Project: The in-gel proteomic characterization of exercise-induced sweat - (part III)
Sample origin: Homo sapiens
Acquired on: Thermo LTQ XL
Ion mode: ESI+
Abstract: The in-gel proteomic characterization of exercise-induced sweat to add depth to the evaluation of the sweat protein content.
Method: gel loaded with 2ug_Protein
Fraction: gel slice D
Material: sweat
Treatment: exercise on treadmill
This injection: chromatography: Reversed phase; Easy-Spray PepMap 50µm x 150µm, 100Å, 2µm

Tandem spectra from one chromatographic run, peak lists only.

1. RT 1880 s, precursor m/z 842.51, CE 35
m/z	Abund (%)
255.27	11
272.26	10
436.18	30
454.45	11
535.21	23
553.37	18
571.48	15
798.55	66
807.57	10
812.68	11
823.84	34
824.67	100
825.74	18
833.19	13

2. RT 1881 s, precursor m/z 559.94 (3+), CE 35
m/z	Abund (%)
245.15	7
262.08	15
427.32	10
473.12	6
484.73	10
534.31	40
534.93	12
548.54	25
594.12	6
616.07	60
708.83	100
709.50	70
765.91	14
766.68	10

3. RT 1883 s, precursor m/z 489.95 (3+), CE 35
m/z	Abund (%)
351.73	32
369.78	17
401.10	100
402.22	17
419.29	28
428.19	14
471.27	60
472.32	61
477.79	45
480.13	16
480.96	16
514.30	30
534.32	20
613.52	29

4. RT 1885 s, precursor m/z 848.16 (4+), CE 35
m/z	Abund (%)
710.28	5
745.44	9
777.95	9
782.41	20
830.54	7
924.22	7
943.09	61
954.51	13
955.39	10
976.81	97
1003.88	9
1009.83	98
1037.01	8
1042.84	100

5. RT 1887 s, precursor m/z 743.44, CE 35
m/z	Abund (%)
255.17	18
272.34	9
320.23	15
337.02	13
385.28	6
436.11	17
454.26	10
472.24	9
571.43	5
664.65	5
699.50	43
713.46	11
725.48	100
726.48	12

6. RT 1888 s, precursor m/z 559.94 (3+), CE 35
m/z	Abund (%)
262.04	8
427.28	6
473.00	6
484.91	9
534.52	34
541.54	6
542.33	9
543.29	5
548.42	16
551.04	4
616.09	30
629.90	7
709.10	100
766.23	13

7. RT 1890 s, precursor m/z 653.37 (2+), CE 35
m/z	Abund (%)
408.21	11
426.10	14
444.26	17
634.62	8
635.33	17
643.39	7
644.29	20
787.88	11
788.76	9
862.03	10
862.67	100
933.54	11
1020.56	8
1091.70	19

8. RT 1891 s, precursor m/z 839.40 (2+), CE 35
m/z	Abund (%)
475.23	55
692.64	44
697.40	69
806.68	49
820.28	65
821.40	100
822.41	52
825.64	43
885.25	47
968.60	100
986.31	63
1067.58	43
1078.32	85
1128.90	51

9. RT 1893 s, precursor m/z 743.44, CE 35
m/z	Abund (%)
255.23	22
272.17	14
320.21	19
337.14	14
436.22	14
454.24	11
472.39	8
681.43	6
699.44	54
707.44	7
708.40	6
713.42	11
725.46	100
726.56	15

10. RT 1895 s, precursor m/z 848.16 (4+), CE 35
m/z	Abund (%)
745.71	10
777.94	7
782.45	14
795.23	7
830.33	12
836.99	5
924.49	5
943.16	52
954.82	13
976.92	83
1003.96	7
1009.95	100
1036.85	6
1043.01	93

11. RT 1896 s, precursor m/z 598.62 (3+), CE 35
m/z	Abund (%)
499.61	16
519.33	22
587.16	28
648.39	25
704.60	15
720.75	26
721.45	78
760.25	28
769.12	28
779.44	36
824.41	33
825.13	33
833.68	100
892.43	19

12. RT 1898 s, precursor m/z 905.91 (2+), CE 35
m/z	Abund (%)
447.36	18
631.29	38
706.62	27
775.42	21
792.62	26
793.48	81
794.42	23
873.76	35
887.73	99
888.66	100
896.77	25
1000.39	43
1001.45	19
1018.54	24

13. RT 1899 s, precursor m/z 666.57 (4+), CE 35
m/z	Abund (%)
634.63	40
651.14	48
653.87	75
655.67	41
657.80	62
793.69	71
816.84	100
817.58	53
820.69	34
821.50	32
822.66	37
826.89	88
851.27	33
855.67	79

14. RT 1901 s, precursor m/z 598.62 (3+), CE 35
m/z	Abund (%)
511.85	10
519.33	15
587.23	25
644.47	8
648.41	18
704.62	9
720.66	9
721.34	100
760.15	19
769.22	15
779.42	23
824.67	47
833.70	79
892.49	12

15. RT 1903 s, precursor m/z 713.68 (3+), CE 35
m/z	Abund (%)
246.29	8
472.36	56
473.37	9
676.97	8
680.34	45
806.68	13
834.70	100
835.59	12
857.25	53
906.63	17
907.35	11
947.56	11
948.21	11
971.31	28

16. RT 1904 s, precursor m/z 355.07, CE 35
m/z	Abund (%)
267.00	100
284.90	11
336.29	4
337.10	7
338.23	4
339.09	4

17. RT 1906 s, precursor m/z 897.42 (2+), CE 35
m/z	Abund (%)
768.30	32
779.35	26
824.71	46
833.71	48
852.74	22
878.43	52
879.37	100
880.30	43
887.82	25
1146.75	29
1150.55	23
1275.52	38
1278.67	22
1461.70	25

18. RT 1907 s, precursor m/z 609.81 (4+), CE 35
m/z	Abund (%)
499.82	17
526.33	7
567.53	9
587.38	9
591.29	12
592.39	12
600.38	10
601.13	17
705.67	20
717.05	8
749.19	100
827.38	16
834.24	11
891.53	9

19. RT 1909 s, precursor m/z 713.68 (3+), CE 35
m/z	Abund (%)
246.27	10
472.31	59
677.11	11
680.20	39
806.65	15
825.61	12
834.63	100
857.19	46
906.70	22
938.71	8
947.49	15
948.10	8
971.21	34
1241.64	11

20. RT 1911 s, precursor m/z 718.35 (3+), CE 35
m/z	Abund (%)
246.19	11
472.28	58
684.82	36
699.65	12
700.58	18
709.21	10
813.52	13
841.64	100
864.16	48
913.77	22
954.43	16
978.01	18
990.68	16
991.67	9

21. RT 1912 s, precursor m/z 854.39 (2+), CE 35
m/z	Abund (%)
558.30	27
610.33	42
645.33	17
697.33	65
725.94	37
782.55	35
836.49	55
844.45	19
901.50	29
958.57	58
993.45	19
1045.60	61
1132.62	100
1279.64	23

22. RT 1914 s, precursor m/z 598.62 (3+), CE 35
m/z	Abund (%)
511.85	11
519.32	10
581.26	9
587.44	8
589.54	10
648.40	10
683.41	10
720.57	10
721.28	100
722.28	10
760.12	14
779.43	16
824.77	27
833.71	42

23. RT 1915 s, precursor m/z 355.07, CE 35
m/z	Abund (%)
267.02	100
284.43	4
285.05	10
336.31	3
337.11	10
338.14	3
339.14	4

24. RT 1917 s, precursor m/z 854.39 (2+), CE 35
m/z	Abund (%)
558.29	26
610.41	37
697.40	67
725.94	36
782.42	33
836.63	55
844.44	18
901.49	26
958.50	67
993.49	15
1045.54	63
1132.62	100
1279.56	21
1336.62	16

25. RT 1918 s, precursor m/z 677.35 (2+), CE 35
m/z	Abund (%)
517.87	22
563.92	69
575.40	100
579.34	29
609.94	36
613.39	19
618.89	54
659.36	26
660.05	18
668.32	48
874.59	21
921.51	46
989.60	28
1034.55	47

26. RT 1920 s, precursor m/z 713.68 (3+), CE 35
m/z	Abund (%)
472.29	97
677.13	22
680.38	58
695.45	18
696.41	24
825.71	19
834.44	100
835.13	79
856.96	46
857.62	41
906.52	25
907.25	25
947.77	32
971.30	54

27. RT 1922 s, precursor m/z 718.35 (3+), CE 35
m/z	Abund (%)
472.28	63
677.09	13
685.10	37
700.65	22
701.46	18
709.23	22
813.51	15
841.64	100
842.60	11
864.38	56
913.58	18
954.48	15
978.19	28
991.68	14

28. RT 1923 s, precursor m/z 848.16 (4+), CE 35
m/z	Abund (%)
782.39	17
795.28	10
830.50	18
831.23	8
833.56	8
924.49	8
942.83	19
943.52	48
954.38	8
955.15	10
977.04	100
1009.97	96
1037.00	7
1043.02	99

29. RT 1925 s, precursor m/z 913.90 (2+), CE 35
m/z	Abund (%)
447.39	5
722.43	29
774.36	7
791.40	13
809.45	100
887.37	29
896.15	40
899.97	5
982.46	7
1000.41	39
1018.46	15
1035.57	10
1087.48	10
1105.51	5

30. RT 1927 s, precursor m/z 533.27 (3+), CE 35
m/z	Abund (%)
346.79	58
387.71	22
396.77	17
403.83	35
440.98	14
445.07	37
453.69	49
514.48	26
515.35	32
521.72	26
692.37	100
792.52	21
806.46	23
906.30	17

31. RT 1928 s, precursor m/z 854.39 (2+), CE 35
m/z	Abund (%)
558.29	25
610.42	45
697.45	74
725.83	33
782.69	57
836.68	79
901.47	29
958.47	73
959.53	25
1045.53	69
1046.55	27
1132.57	100
1133.58	42
1279.70	23

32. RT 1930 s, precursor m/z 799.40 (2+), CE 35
m/z	Abund (%)
251.11	16
364.26	40
495.21	15
692.30	10
742.99	11
770.53	10
780.56	8
781.45	11
1103.63	100
1104.73	18
1234.60	44
1235.62	11
1347.68	41
1348.79	10

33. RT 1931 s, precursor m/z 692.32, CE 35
m/z	Abund (%)
371.21	7
389.20	13
417.11	11
480.29	100
528.36	12
546.25	39
564.32	21
595.36	9
613.38	30
656.47	9
673.60	40
674.44	61
675.32	7
683.09	17

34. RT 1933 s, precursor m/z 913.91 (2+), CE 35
m/z	Abund (%)
722.43	30
774.38	7
791.58	14
809.41	100
810.52	7
886.74	9
887.44	24
895.43	19
896.25	48
1000.43	44
1018.43	20
1035.64	14
1087.45	12
1105.44	7

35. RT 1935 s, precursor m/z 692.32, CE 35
m/z	Abund (%)
371.31	10
389.26	11
417.18	15
480.26	100
528.32	10
546.36	39
564.30	26
613.32	33
648.37	8
656.37	10
673.62	44
674.46	71
682.54	19
683.23	13

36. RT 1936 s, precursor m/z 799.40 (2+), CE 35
m/z	Abund (%)
251.11	15
364.31	42
495.32	11
692.33	8
743.13	10
770.57	13
780.38	9
781.53	21
782.47	10
1103.58	100
1104.62	23
1234.65	40
1235.71	8
1347.68	48

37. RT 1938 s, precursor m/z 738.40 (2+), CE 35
m/z	Abund (%)
376.22	43
489.33	100
588.57	47
716.36	36
720.33	50
721.20	74
728.79	39
830.48	97
958.81	37
987.56	55
1086.58	53
1100.51	52
1215.57	35
1228.65	62

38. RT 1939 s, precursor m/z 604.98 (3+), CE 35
m/z	Abund (%)
454.94	28
475.33	40
511.23	85
577.31	53
582.92	51
586.33	73
587.19	46
595.49	100
664.44	24
665.47	27
779.45	27
780.44	37
832.68	33
841.72	80

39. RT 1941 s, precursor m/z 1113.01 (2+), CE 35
m/z	Abund (%)
721.50	41
732.35	38
905.66	82
906.59	37
1020.57	44
1095.06	39
1232.75	100
1233.73	39
1319.72	48
1320.66	66
1406.81	44
1493.85	72
1656.85	56
1657.86	39

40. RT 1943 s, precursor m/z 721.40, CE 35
m/z	Abund (%)
276.04	18
328.03	10
345.18	26
363.20	13
429.27	21
446.32	11
458.18	12
669.39	9
685.91	17
686.62	43
687.49	38
691.55	10
703.46	72
704.43	100

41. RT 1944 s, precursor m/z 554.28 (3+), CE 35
m/z	Abund (%)
435.39	8
439.94	6
478.26	8
495.36	7
501.10	72
507.01	11
510.79	8
536.19	7
542.78	17
652.37	100
653.03	37
707.98	9
759.94	65
760.58	24

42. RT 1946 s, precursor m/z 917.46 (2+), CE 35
m/z	Abund (%)
357.31	19
786.88	27
787.58	62
794.69	35
896.52	32
899.32	40
900.22	54
943.56	61
944.54	19
1030.57	100
1031.64	30
1143.66	34
1258.70	35
1259.62	19

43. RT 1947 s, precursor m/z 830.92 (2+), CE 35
m/z	Abund (%)
652.39	78
653.02	29
664.50	72
708.19	34
759.94	23
779.46	29
812.43	23
813.42	24
821.13	23
821.80	32
997.54	33
1020.59	32
1303.79	100
1304.82	42

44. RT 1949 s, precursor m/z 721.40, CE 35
m/z	Abund (%)
276.05	19
345.17	28
363.17	16
429.30	20
430.26	9
446.36	12
458.17	12
669.47	9
686.49	68
687.42	42
691.41	10
702.64	16
703.51	89
704.48	100

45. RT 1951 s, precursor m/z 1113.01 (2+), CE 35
m/z	Abund (%)
721.50	25
732.31	24
905.55	60
961.96	25
993.48	28
1020.64	45
1095.20	68
1232.68	100
1319.70	49
1320.57	35
1406.78	41
1493.81	67
1504.59	26
1656.82	60

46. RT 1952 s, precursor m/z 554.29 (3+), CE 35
m/z	Abund (%)
435.51	8
439.85	11
475.31	7
501.18	93
507.20	14
511.05	14
536.29	8
542.88	22
545.49	14
652.41	100
653.09	70
741.45	8
759.94	58
760.62	47

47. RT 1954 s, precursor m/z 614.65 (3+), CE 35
m/z	Abund (%)
403.28	100
547.51	11
591.24	9
592.33	12
596.36	33
597.33	56
598.36	20
602.59	11
605.55	32
663.42	61
729.00	21
772.62	16
820.45	15
829.67	52

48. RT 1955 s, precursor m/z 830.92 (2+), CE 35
m/z	Abund (%)
652.55	98
653.20	46
664.47	78
665.45	30
708.25	42
760.31	40
779.54	36
812.71	42
813.75	53
821.87	31
997.53	40
1020.70	32
1303.79	100
1304.78	66

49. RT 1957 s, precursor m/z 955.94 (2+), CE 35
m/z	Abund (%)
447.34	22
690.44	50
777.47	100
890.55	31
938.26	26
1003.49	25
1116.51	36
1134.40	34
1163.61	31
1292.70	21
1446.58	20
1450.79	35
1464.57	28
1521.78	20

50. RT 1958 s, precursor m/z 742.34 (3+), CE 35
m/z	Abund (%)
446.29	27
574.39	27
617.01	36
678.54	29
687.49	26
696.46	60
721.56	100
724.45	26
725.51	46
730.46	20
834.62	25
890.36	29
981.45	22
990.70	44

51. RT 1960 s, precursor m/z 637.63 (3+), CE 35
m/z	Abund (%)
566.33	16
573.32	25
593.30	19
598.15	22
602.32	24
609.21	14
614.88	15
617.93	25
619.22	73
620.35	100
621.29	32
624.92	17
628.08	49
761.36	20

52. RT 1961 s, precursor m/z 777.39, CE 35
m/z	Abund (%)
276.16	10
390.19	9
447.27	25
586.43	13
633.46	29
716.48	10
733.41	10
741.45	18
742.41	18
747.61	9
758.79	23
759.48	100
760.46	73
768.13	9

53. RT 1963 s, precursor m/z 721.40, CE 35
m/z	Abund (%)
276.18	17
345.17	24
363.18	12
429.34	16
430.29	9
446.26	12
458.19	15
669.33	9
686.52	52
687.47	40
691.57	11
702.46	14
703.47	80
704.42	100

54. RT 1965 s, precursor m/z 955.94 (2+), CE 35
m/z	Abund (%)
447.34	23
690.49	47
777.47	100
890.53	33
938.18	33
1003.53	24
1116.51	37
1134.45	30
1163.63	28
1221.41	20
1292.64	19
1450.71	33
1464.61	26
1521.74	20

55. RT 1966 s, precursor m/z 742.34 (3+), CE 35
m/z	Abund (%)
446.34	33
574.34	26
617.08	31
678.26	31
696.58	56
721.44	100
724.74	25
725.55	38
826.63	25
834.61	27
890.42	32
981.69	32
990.70	55
1026.27	31

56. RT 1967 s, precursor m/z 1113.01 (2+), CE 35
m/z	Abund (%)
721.50	35
905.53	71
962.26	36
993.42	32
1020.56	33
1095.04	33
1095.67	53
1232.69	100
1233.73	37
1319.73	37
1320.64	47
1406.81	34
1493.81	53
1656.78	51

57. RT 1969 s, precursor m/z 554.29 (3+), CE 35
m/z	Abund (%)
435.53	8
475.51	7
478.26	6
495.24	5
501.16	59
507.08	9
510.92	10
535.31	6
536.23	6
542.77	11
545.08	8
652.62	100
708.13	5
760.15	65

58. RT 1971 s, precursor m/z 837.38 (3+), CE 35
m/z	Abund (%)
506.31	35
634.78	25
635.41	30
699.53	27
805.71	36
807.46	39
819.72	33
825.54	36
897.48	43
1003.01	27
1026.46	47
1145.32	32
1154.33	100
1242.69	29

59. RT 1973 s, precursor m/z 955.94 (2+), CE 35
m/z	Abund (%)
447.28	24
690.45	42
777.45	100
890.57	35
937.97	33
1003.51	25
1116.42	38
1134.47	32
1163.63	29
1292.73	17
1446.52	19
1450.73	38
1464.61	29
1521.88	17

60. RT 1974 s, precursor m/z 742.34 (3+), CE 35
m/z	Abund (%)
574.44	27
616.82	26
678.74	32
687.49	23
696.27	45
699.50	24
721.36	100
725.44	66
826.58	32
834.52	26
890.67	43
981.73	28
990.81	50
1026.29	27
